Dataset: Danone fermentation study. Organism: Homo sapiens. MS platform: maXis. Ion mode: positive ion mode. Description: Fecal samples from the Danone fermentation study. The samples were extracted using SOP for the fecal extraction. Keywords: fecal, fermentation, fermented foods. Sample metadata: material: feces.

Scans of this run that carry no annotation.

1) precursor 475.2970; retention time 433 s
123.0707  12;
137.1102  12;
159.0330  13;
185.0115  12;
251.0473  84;
252.0527  36;
285.2375  11;
307.1091  84;
363.1720  100;
364.1784  28;
395.3429  12;
419.2345  67;
420.2425  16;
421.2419  16;
430.9102  12;
431.3486  14;
433.2957  13;
472.3369  43;
473.2466  10;
473.3170  33;
473.3532  19;
475.3004  56

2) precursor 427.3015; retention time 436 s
95.0859  6;
111.1249  6;
134.1028  5;
149.0601  5;
153.1279  8;
159.1190  5;
248.2500  6;
253.2082  4;
281.2467  5;
299.2414  4;
324.3312  4;
350.6856  4;
391.3288  7;
407.3285  4;
409.3038  5;
409.3518  7;
411.2603  6;
425.0434  4;
425.2499  9;
425.2783  5;
425.3439  8;
427.3006  100

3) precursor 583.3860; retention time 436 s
95.0836  6;
117.0887  10;
119.0848  6;
163.0739  5;
233.1504  6;
239.2443  6;
241.1947  5;
265.1568  6;
335.0150  5;
337.1156  9;
339.2873  6;
371.3917  6;
395.3576  5;
411.2200  6;
471.2753  5;
480.3870  9;
551.3642  6;
564.3792  6;
567.4391  8;
580.4022  5;
581.4190  7;
583.3941  100

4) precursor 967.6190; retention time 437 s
87.0425  13;
109.0667  4;
184.0723  4;
199.1428  4;
211.0914  5;
224.1309  4;
225.1042  4;
258.1641  3;
289.1718  4;
313.1993  4;
409.2677  3;
522.4174  4;
593.3151  4;
604.8425  6;
837.1755  4;
863.6178  4;
921.6464  8;
922.6043  5;
963.5983  4;
963.6634  21;
965.6475  9;
967.6178  100

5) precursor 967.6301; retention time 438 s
103.0684  5;
161.0995  4;
193.1057  4;
245.1302  4;
283.1505  4;
405.9339  4;
437.3977  6;
485.9141  7;
615.4157  5;
710.9586  4;
864.5512  4;
921.6072  13;
922.6154  8;
923.6042  5;
939.6192  4;
951.6102  6;
963.5965  5;
963.6661  17;
964.6270  4;
965.5895  4;
965.6323  8;
967.6243  100

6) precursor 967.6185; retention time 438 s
87.0422  10;
149.1360  5;
151.1098  5;
212.1046  6;
239.1317  5;
241.1061  7;
303.0501  6;
327.8212  4;
459.5237  5;
501.2897  7;
515.3438  5;
592.4129  5;
644.3785  4;
707.3605  5;
921.6185  13;
948.0507  5;
963.5382  12;
963.6595  8;
964.4478  6;
965.6109  5;
965.7005  10;
967.6187  100

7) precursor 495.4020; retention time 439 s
83.0852  23;
95.0832  35;
137.0948  51;
147.1192  23;
150.0498  26;
155.1091  29;
167.1416  27;
173.1258  59;
175.1490  23;
177.0892  22;
177.1255  33;
277.2212  23;
295.2265  100;
354.1515  22;
363.1790  43;
429.3374  31;
435.3489  22;
442.2283  23;
475.3697  23;
479.3851  28;
492.3701  37;
493.3437  36

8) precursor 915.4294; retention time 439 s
179.0683  5;
259.0323  8;
315.0948  7;
545.2548  4;
601.3117  100;
602.3140  27;
677.9774  4;
789.9879  6

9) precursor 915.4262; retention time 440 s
179.0688  5;
259.0332  4;
315.0957  9;
527.2347  3;
545.2447  4;
565.9555  3;
601.3111  100;
602.3151  27;
603.3099  4;
677.9765  8;
789.9881  6

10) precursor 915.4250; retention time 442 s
259.0315  4;
315.0942  9;
316.1021  4;
499.2449  4;
527.2327  3;
565.9709  3;
601.3114  100;
602.3153  29;
603.3198  4;
677.9742  6;
789.9904  4

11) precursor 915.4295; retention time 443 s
179.0686  8;
247.9317  5;
259.0349  3;
315.0962  5;
321.9279  4;
471.1859  4;
499.2430  3;
545.2540  4;
601.3106  100;
602.3156  26;
603.3188  5;
677.9821  8;
789.9912  9;
911.6313  5

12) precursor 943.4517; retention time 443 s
179.0784  9;
259.0244  9;
315.0992  23;
316.1185  8;
471.1760  6;
477.3562  6;
479.2489  6;
481.2726  12;
485.3503  5;
499.2536  5;
499.3871  6;
528.2335  6;
532.3058  5;
601.1479  6;
601.3077  100;
602.3135  39;
603.3182  15;
631.4213  9;
632.4342  14;
687.3636  5;
939.6285  9;
941.6018  7

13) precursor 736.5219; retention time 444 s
125.0971  9;
133.0887  8;
137.0580  8;
142.0844  9;
154.0874  13;
155.0679  8;
172.0966  7;
190.1044  14;
288.7022  10;
337.1024  22;
338.1018  7;
538.4465  9;
556.4528  45;
557.4565  20;
558.4568  18;
574.4665  100;
575.4683  34;
576.4580  8;
733.4523  23;
733.5046  12;
734.4376  10;
734.5045  11

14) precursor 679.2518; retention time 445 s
337.1057  46;
338.1080  11;
365.1351  100;
366.1384  31;
675.4609  3;
677.4634  4

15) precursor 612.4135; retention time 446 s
81.0306  4;
99.0804  4;
117.0884  5;
133.0839  4;
135.0678  4;
186.1251  9;
217.1050  4;
244.1630  5;
273.1910  5;
279.2372  6;
295.2236  5;
317.1671  6;
331.2226  5;
371.2348  4;
393.3545  5;
411.3649  8;
602.4362  6;
609.3823  7;
609.4099  9;
610.3917  5;
610.4375  5;
612.4143  100

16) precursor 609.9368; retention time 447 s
117.0923  94;
123.0809  33;
133.0999  48;
175.1300  51;
215.1410  58;
227.1381  36;
235.1671  46;
293.1156  34;
295.1852  44;
317.2346  37;
324.3917  34;
393.3535  50;
411.3613  77;
412.3627  35;
430.3679  35;
539.2945  33;
589.4550  39;
601.9706  42;
607.2988  36;
607.4071  100;
607.4589  64;
608.3993  66

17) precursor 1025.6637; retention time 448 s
87.0454  14;
177.1451  5;
255.1399  5;
339.2432  4;
427.3019  10;
570.9773  5;
644.3925  5;
715.4152  5;
729.4162  6;
775.4153  5;
811.9329  4;
813.4811  5;
903.4168  4;
921.5974  7;
979.6689  9;
980.6478  6;
1013.4887  5;
1021.7355  9;
1022.7074  5;
1023.6644  9;
1023.7059  6;
1025.6627  100

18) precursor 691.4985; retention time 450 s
177.1296  10;
261.2235  8;
269.1435  8;
365.1375  11;
375.2915  11;
399.2370  8;
519.1340  7;
573.2175  7;
631.3898  8;
645.4280  8;
657.4720  7;
673.9277  7;
676.5626  9;
683.9469  9;
685.4042  7;
685.4698  9;
686.9386  7;
688.3219  10;
688.4656  17;
689.2760  8;
689.4308  11;
691.4985  100

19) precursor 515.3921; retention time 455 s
95.0843  4;
109.1054  5;
166.1197  5;
174.1028  4;
177.1355  4;
185.1294  5;
191.1813  4;
217.1214  4;
218.1930  3;
239.2394  4;
275.2679  5;
319.2191  4;
339.2898  4;
340.8147  5;
421.7039  4;
496.3747  4;
498.8435  4;
507.3796  4;
509.3161  4;
512.3751  4;
513.3511  20;
515.3931  100

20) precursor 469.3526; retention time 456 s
86.1008  20;
89.0616  18;
100.1200  15;
111.0803  18;
123.0818  14;
149.1295  14;
157.0829  19;
233.1610  13;
239.1438  12;
277.2130  13;
279.2319  13;
375.2509  17;
393.3023  13;
411.3282  12;
423.3246  15;
425.3410  56;
449.3925  16;
453.3333  37;
455.3644  13;
467.3291  14;
467.3708  14;
469.3523  100

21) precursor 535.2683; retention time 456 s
117.0886  5;
148.1235  5;
282.2809  14;
313.2364  7;
333.2972  5;
355.0654  6;
393.1967  7;
419.2191  7;
435.2500  12;
436.2518  6;
447.2148  8;
448.2579  6;
491.3185  8;
493.3112  7;
495.3496  9;
506.2338  6;
506.2636  5;
532.3590  6;
533.2517  7;
533.3062  6;
533.3768  31;
535.2698  100

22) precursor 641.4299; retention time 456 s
115.0849  7;
117.0876  14;
133.1008  9;
133.9592  7;
159.1222  7;
186.1229  7;
215.1377  12;
232.0094  8;
244.1620  7;
283.2665  9;
325.1960  41;
329.1717  10;
337.1063  32;
459.2831  7;
600.8313  8;
630.4442  10;
638.4661  9;
638.6221  15;
638.9532  10;
639.4102  14;
639.4673  10;
641.4306  100

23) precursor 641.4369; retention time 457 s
97.0698  5;
117.0945  6;
123.1186  4;
175.1183  6;
186.1236  6;
273.1879  6;
284.2661  5;
319.1199  4;
325.1999  16;
326.1925  8;
327.0223  5;
337.1046  14;
337.2151  5;
338.1099  6;
507.3828  4;
630.4543  5;
638.4155  6;
638.4587  6;
639.4310  8;
639.4673  8;
639.7268  5;
641.4366  100

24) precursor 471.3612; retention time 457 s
109.0649  6;
125.0938  7;
126.0675  5;
161.1303  5;
175.1492  9;
193.1316  6;
195.1004  6;
197.1183  4;
201.0386  7;
203.1738  4;
217.1932  5;
248.1671  5;
249.1871  5;
317.1959  4;
369.1911  4;
411.3437  5;
425.3425  6;
453.3321  15;
454.4162  5;
468.3521  7;
469.3524  17;
471.3569  100

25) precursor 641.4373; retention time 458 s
99.0785  4;
101.0720  4;
117.0664  3;
117.0882  5;
133.0869  4;
167.1039  4;
175.1379  5;
186.1231  7;
233.1769  4;
242.2680  3;
244.1682  4;
263.1661  3;
302.2083  3;
305.1625  3;
325.1975  18;
337.1058  17;
421.3011  3;
483.2405  4;
627.5362  3;
638.3950  3;
639.4721  9;
641.4366  100

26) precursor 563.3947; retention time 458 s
85.1045  7;
124.0472  13;
163.1160  8;
165.0896  17;
207.0971  11;
207.1362  100;
208.1408  14;
249.1488  17;
250.1519  9;
251.1221  24;
266.1485  92;
267.1533  25;
282.2776  10;
309.2863  6;
357.2569  6;
409.2541  11;
553.3556  26;
560.3966  6;
560.4269  6;
561.3123  12;
561.3516  15;
563.3896  33

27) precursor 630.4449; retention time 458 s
85.0998  32;
99.0838  17;
101.0735  15;
117.0922  100;
175.1346  27;
186.1221  55;
215.1456  33;
233.0813  16;
233.1750  31;
260.1708  15;
273.1912  17;
291.2072  14;
317.1729  18;
327.2275  15;
331.2120  15;
335.2242  23;
349.2558  16;
427.3584  17;
505.3344  14;
603.4187  17;
619.3956  21;
627.4222  16

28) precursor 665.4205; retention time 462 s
125.0950  24;
149.0628  16;
149.0988  20;
223.0947  16;
275.2061  18;
309.2807  38;
325.1982  17;
329.7595  24;
337.1064  23;
357.2082  20;
401.2872  64;
420.3301  25;
477.3675  16;
490.4980  18;
577.3954  18;
660.9329  31;
662.4684  19;
662.6180  41;
663.3288  26;
663.3837  100;
663.4489  63;
663.8927  97

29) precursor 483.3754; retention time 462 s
97.1024  4;
125.0924  3;
126.0964  2;
145.0828  2;
149.0611  1;
165.0977  2;
227.1250  2;
239.2342  2;
271.1559  2;
273.2029  2;
328.1789  1;
339.2674  1;
346.0858  2;
427.3230  2;
464.3455  1;
467.3656  3;
469.4032  2;
470.8575  2;
480.3313  3;
481.2720  3;
481.3559  36;
483.3784  100

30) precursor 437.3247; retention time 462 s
89.0593  12;
96.0916  7;
134.1034  9;
135.0803  9;
149.0249  10;
149.1364  7;
165.0684  7;
199.1433  8;
269.1250  8;
310.2270  15;
311.2722  14;
324.2820  11;
341.2422  7;
344.8541  8;
368.3830  8;
389.3282  9;
403.3479  8;
417.3332  16;
422.3459  11;
434.3160  8;
435.3147  14;
437.3218  100

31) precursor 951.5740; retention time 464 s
99.0423  3;
228.1373  3;
301.0989  3;
337.1092  5;
357.2685  3;
416.2959  3;
444.3392  3;
511.3360  3;
521.3417  3;
523.3608  14;
524.3615  5;
534.5321  3;
613.3250  3;
613.3995  3;
648.4208  3;
947.5444  3;
947.6017  3;
947.6558  4;
948.5503  4;
948.6259  5;
949.6274  3;
951.5758  100

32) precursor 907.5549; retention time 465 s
87.0400  4;
123.1157  3;
143.1057  3;
189.1111  4;
213.0566  3;
305.1630  3;
308.8561  3;
337.1035  3;
418.6665  3;
447.3149  3;
451.0891  3;
475.3380  3;
481.3467  3;
523.3530  5;
766.2861  3;
903.5530  5;
903.6353  4;
904.5758  3;
904.6196  3;
905.5038  4;
905.5716  5;
907.5494  100

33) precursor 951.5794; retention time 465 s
117.0923  3;
266.8981  3;
313.3034  2;
337.1088  3;
395.3642  2;
475.3500  3;
475.9951  2;
483.3536  2;
485.3022  2;
491.3641  3;
523.3659  4;
524.3518  3;
533.3698  3;
609.4081  2;
653.4900  2;
679.3594  3;
947.6143  3;
947.7016  7;
948.6285  3;
949.5124  4;
949.5735  6;
951.5757  100

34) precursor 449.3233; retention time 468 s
113.0979  5;
125.1383  6;
143.1618  5;
206.1100  4;
207.2071  4;
209.0193  5;
231.1357  4;
248.2003  7;
257.1948  4;
281.2721  5;
301.2261  4;
318.2546  4;
365.1327  4;
384.3674  4;
388.6900  4;
389.2300  7;
446.4428  4;
447.2336  4;
447.3040  14;
447.3471  4;
447.3873  6;
449.3245  100

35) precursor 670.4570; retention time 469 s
107.0748  4;
117.0932  8;
175.1351  7;
186.0622  3;
187.1207  4;
188.1052  3;
341.2029  4;
357.2669  3;
365.1389  8;
389.2507  4;
390.2579  3;
401.2303  4;
403.2977  3;
595.4197  4;
659.4660  3;
659.9543  4;
667.3732  5;
667.5098  29;
667.9780  5;
668.4915  18;
668.5230  22;
670.4580  100

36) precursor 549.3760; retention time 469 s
81.0320  4;
85.1023  4;
87.0455  5;
89.0607  10;
95.0882  4;
113.0949  4;
149.0971  4;
167.0772  6;
173.0184  4;
293.1364  4;
296.3386  4;
337.0914  6;
341.2596  4;
375.3470  5;
379.4149  4;
509.3447  5;
531.4188  4;
545.8621  4;
547.2420  4;
547.3522  15;
547.3840  16;
549.3752  100

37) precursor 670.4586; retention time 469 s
117.0902  13;
163.0750  5;
175.1365  6;
177.1518  3;
186.1254  8;
209.1157  3;
233.1772  3;
291.2053  3;
355.2822  3;
363.2186  3;
365.1458  3;
366.1409  4;
429.2771  3;
543.3781  3;
660.4715  4;
663.4169  5;
667.2944  3;
667.5142  28;
667.9771  10;
668.4322  6;
668.4851  14;
670.4573  100

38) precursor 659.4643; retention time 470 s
81.0306  29;
99.0378  12;
117.0904  100;
118.0932  26;
145.0873  15;
175.1358  46;
177.1652  11;
186.1234  75;
215.1485  24;
233.1751  38;
234.1809  12;
244.1683  36;
273.1899  21;
291.2141  24;
307.2698  13;
329.1995  10;
350.2580  10;
501.0300  10;
563.3858  13;
656.4243  26;
657.4086  19;
657.4898  13

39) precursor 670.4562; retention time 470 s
117.0929  3;
137.1077  3;
175.1352  9;
186.1201  4;
215.1431  5;
227.1319  3;
233.1743  3;
244.1748  5;
273.1948  3;
302.2073  3;
325.1953  5;
331.2168  2;
365.1311  5;
488.3304  3;
559.3870  2;
659.4664  3;
667.5088  20;
667.9826  5;
668.4382  3;
668.4825  9;
668.5176  11;
670.4582  100

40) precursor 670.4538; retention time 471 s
117.0898  5;
149.0617  4;
175.1339  5;
227.1332  4;
244.1690  3;
249.1136  3;
255.1599  3;
331.9355  4;
366.1343  3;
389.2439  5;
389.2751  3;
481.3763  3;
621.4303  4;
629.5567  3;
651.4460  3;
659.9749  4;
662.2405  4;
667.5135  23;
667.9741  10;
668.4799  9;
668.5240  13;
670.4576  100

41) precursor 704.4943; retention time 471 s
117.0418  7;
140.0691  9;
158.0805  23;
166.1263  10;
175.1346  10;
176.0914  16;
337.1074  9;
365.1356  57;
471.4901  8;
524.4214  9;
524.4514  12;
540.4576  54;
541.4639  15;
542.4393  100;
542.4946  8;
543.4548  39;
687.4768  14;
688.4847  12;
701.4635  19;
701.5101  16;
702.4427  12;
702.5187  14

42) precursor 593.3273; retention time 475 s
160.9767  8;
176.1372  10;
199.1297  13;
209.1148  8;
225.1254  8;
227.0585  8;
257.0333  9;
283.1653  8;
293.1739  8;
293.2124  8;
309.3295  11;
310.3126  27;
351.3368  8;
398.3109  8;
465.2014  10;
538.2812  9;
551.3680  16;
559.4233  11;
578.5094  8;
590.4065  16;
591.4110  41;
593.3340  100

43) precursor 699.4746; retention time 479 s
117.0920  12;
140.0894  4;
140.1032  4;
156.1009  5;
173.0974  4;
175.1330  6;
186.1157  4;
233.1760  4;
244.1655  10;
255.1691  5;
329.1934  5;
358.2521  4;
371.2530  5;
459.3271  14;
601.9284  5;
681.4799  6;
688.4761  4;
696.9987  20;
697.4594  5;
697.5002  10;
697.9272  5;
699.4769  100

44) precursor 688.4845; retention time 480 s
81.0293  42;
101.0951  24;
115.0754  38;
117.0905  91;
118.0945  36;
175.1327  100;
178.9940  24;
186.1213  41;
215.1469  48;
233.1753  66;
244.1655  73;
273.1847  57;
273.7012  32;
291.2144  31;
302.2035  34;
331.2269  26;
497.2761  26;
531.3855  34;
685.4285  33;
685.4827  39;
686.4464  30;
686.5040  45

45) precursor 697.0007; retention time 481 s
101.0975  22;
117.0855  35;
118.0960  20;
159.1370  23;
215.1441  49;
226.7588  23;
322.7427  19;
331.2097  24;
390.2554  19;
460.3320  19;
618.7140  19;
647.3983  20;
675.5609  19;
679.5799  20;
688.4901  33;
688.9946  41;
693.4572  48;
694.4311  32;
694.4723  21;
695.4393  19;
695.4888  39;
696.9985  100

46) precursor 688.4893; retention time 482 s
81.0295  34;
99.0815  29;
115.0727  15;
117.0918  86;
118.0893  17;
157.1030  20;
175.1311  57;
186.1228  52;
215.1444  73;
233.1762  100;
331.2331  31;
349.2561  13;
447.2992  16;
487.3201  13;
505.3341  24;
531.3776  18;
563.3835  17;
621.4160  16;
685.3857  17;
685.4673  29;
686.4832  26;
688.4896  67

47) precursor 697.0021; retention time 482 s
81.0306  22;
99.0460  24;
99.0785  34;
115.0733  35;
117.0879  84;
130.1655  22;
175.1316  39;
186.1255  35;
233.1704  22;
261.1143  29;
291.2170  28;
297.1733  24;
302.7076  28;
429.2790  24;
497.6513  22;
505.3371  24;
626.9030  22;
688.4869  24;
688.9814  50;
694.4406  28;
695.4388  27;
696.9961  100

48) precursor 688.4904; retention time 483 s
81.0312  20;
99.0794  15;
100.0846  13;
117.0901  100;
118.0942  17;
157.1207  13;
175.1316  50;
186.1223  53;
206.1394  14;
215.1467  35;
233.1760  29;
273.1901  18;
302.2050  21;
313.2005  14;
390.2589  16;
429.2813  15;
445.2768  15;
447.2813  17;
505.3347  19;
563.3744  16;
685.4771  21;
686.4644  23

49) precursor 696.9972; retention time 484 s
90.0551  23;
99.0774  35;
117.0907  100;
140.1412  23;
175.1335  28;
186.1243  67;
215.1454  36;
244.1638  62;
302.2028  42;
331.2063  25;
337.1080  31;
389.2569  27;
401.2296  42;
513.4680  25;
543.4064  25;
689.4924  25;
693.4825  39;
694.4489  32;
694.5153  49;
695.3772  31;
695.4517  39;
696.9966  97

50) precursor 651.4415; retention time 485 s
337.1038  100;
338.0345  3;
338.1056  18;
649.4434  13;
651.4431  25

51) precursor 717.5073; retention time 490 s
81.0304  34;
117.0895  54;
133.0889  39;
175.1342  100;
227.1301  39;
233.1746  41;
244.1671  32;
302.7192  26;
337.1063  62;
509.3806  30;
531.3573  40;
554.4604  28;
563.3846  30;
620.4172  37;
621.4078  29;
679.4634  32;
713.5247  27;
713.5660  28;
714.4948  36;
715.4356  41;
715.4978  86;
715.5640  30

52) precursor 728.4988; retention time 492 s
101.0971  3;
108.0855  2;
117.0902  4;
121.1060  3;
157.1215  5;
166.1310  3;
173.1165  3;
176.1374  3;
186.1228  6;
233.1752  7;
244.1629  6;
273.1886  3;
291.2119  3;
302.2047  6;
313.1944  4;
679.4637  3;
725.5022  4;
726.0176  22;
726.1578  3;
726.3907  3;
726.5295  15;
728.4993  100

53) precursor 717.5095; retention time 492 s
81.0307  23;
101.0985  14;
117.0894  100;
157.1087  13;
175.1330  55;
186.1223  50;
207.1000  14;
215.1429  34;
233.1785  19;
244.1695  13;
273.1864  17;
291.1251  14;
313.1983  23;
331.2233  34;
337.1015  15;
389.2448  18;
447.2971  19;
482.3922  12;
509.3813  15;
715.4135  15;
715.4986  32;
715.5618  17

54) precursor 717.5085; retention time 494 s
87.0454  22;
117.0886  100;
157.1049  24;
175.1317  73;
186.1216  75;
206.1420  21;
215.1452  38;
233.1798  49;
244.1630  38;
273.1857  56;
302.2055  31;
313.1935  32;
331.2278  20;
389.2393  23;
447.2910  32;
505.3433  20;
506.3409  18;
545.3597  22;
679.4572  27;
714.5378  18;
715.4990  29;
717.4992  38

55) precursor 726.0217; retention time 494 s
87.0450  14;
108.0881  17;
117.0929  38;
166.1273  14;
175.1341  27;
186.1224  14;
233.1770  19;
244.1620  16;
302.2073  14;
389.2525  42;
447.2918  21;
505.3389  15;
563.3795  20;
621.4290  17;
722.5858  62;
723.3882  67;
723.4841  20;
723.5433  25;
723.5896  31;
724.3928  27;
724.4770  22;
726.0192  100

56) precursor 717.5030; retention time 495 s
87.0454  14;
101.0955  22;
117.0905  100;
175.1333  31;
186.1237  26;
215.1434  50;
233.1743  30;
244.1674  24;
273.1844  27;
274.1996  16;
291.2037  15;
302.2094  22;
313.1989  17;
331.2320  24;
389.2567  24;
505.3240  15;
563.3766  13;
599.4320  14;
622.4188  14;
715.4695  17;
715.5461  24;
717.4960  27

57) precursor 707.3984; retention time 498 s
99.0791  7;
101.0727  4;
107.0939  3;
117.0914  15;
118.0940  3;
159.1360  3;
166.1289  6;
175.1329  17;
233.1720  12;
262.1905  6;
291.2226  3;
337.1002  7;
365.1370  19;
366.1406  6;
401.2836  4;
575.3021  3;
577.2787  6;
633.3291  6;
651.3421  6;
705.4490  9;
705.4978  6;
707.3972  100

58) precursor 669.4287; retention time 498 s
87.0429  18;
118.0984  6;
155.1079  3;
189.1158  3;
200.1244  8;
227.1289  6;
342.6814  3;
347.2806  4;
365.1412  8;
374.7368  3;
387.2397  4;
503.3108  4;
599.4211  12;
603.4136  3;
621.4251  3;
646.4269  3;
651.4716  3;
666.4423  5;
666.9576  29;
667.4569  33;
667.5087  10;
669.4331  100

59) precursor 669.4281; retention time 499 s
87.0433  25;
200.1190  3;
203.1247  4;
217.1078  3;
219.1009  3;
229.1422  6;
234.0141  3;
258.1622  5;
313.2001  3;
347.2879  4;
371.2362  3;
417.2439  3;
439.8335  3;
475.2834  4;
493.3783  3;
600.4360  6;
646.9381  3;
665.4726  3;
666.4741  6;
666.9469  26;
667.4559  28;
669.4308  100

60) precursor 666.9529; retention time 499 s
87.0441  100;
88.0452  31;
99.0813  13;
102.1324  12;
115.0772  15;
151.1133  15;
189.0983  14;
200.1183  25;
255.1582  13;
267.1566  19;
309.2775  19;
365.1375  18;
385.2460  14;
533.3415  18;
599.4246  19;
601.4285  13;
649.4088  12;
649.4948  16;
663.4539  53;
664.4664  29;
664.6243  29;
666.9599  63

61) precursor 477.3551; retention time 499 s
109.0933  2;
111.1165  1;
128.1198  2;
167.0672  2;
177.1258  2;
185.1173  1;
185.1548  1;
199.1038  1;
241.1263  2;
315.2603  3;
329.2096  2;
337.1063  2;
365.1828  1;
409.2271  2;
418.2573  1;
424.3115  1;
426.0871  2;
474.3180  1;
475.2755  2;
475.3738  3;
475.8127  1;
477.3560  100

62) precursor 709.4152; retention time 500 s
115.0714  2;
117.0925  3;
146.1147  2;
155.1051  2;
157.1189  2;
175.1317  3;
302.7640  2;
337.1065  10;
365.1364  11;
366.1363  6;
419.2301  2;
579.2812  3;
580.2797  2;
651.3354  4;
652.3340  3;
653.3527  5;
655.3627  2;
706.4753  2;
707.3967  29;
707.4634  6;
707.4818  7;
709.4153  100

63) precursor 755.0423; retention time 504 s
117.0943  20;
175.1344  24;
186.1237  12;
215.1426  20;
244.1658  13;
273.1888  14;
291.2100  13;
331.2113  12;
337.0995  10;
365.1397  12;
366.1353  11;
371.2390  13;
389.2515  14;
505.3395  13;
545.3698  15;
563.3835  15;
751.5433  16;
752.5134  10;
752.5494  13;
753.3682  11;
753.5251  26;
755.0426  100
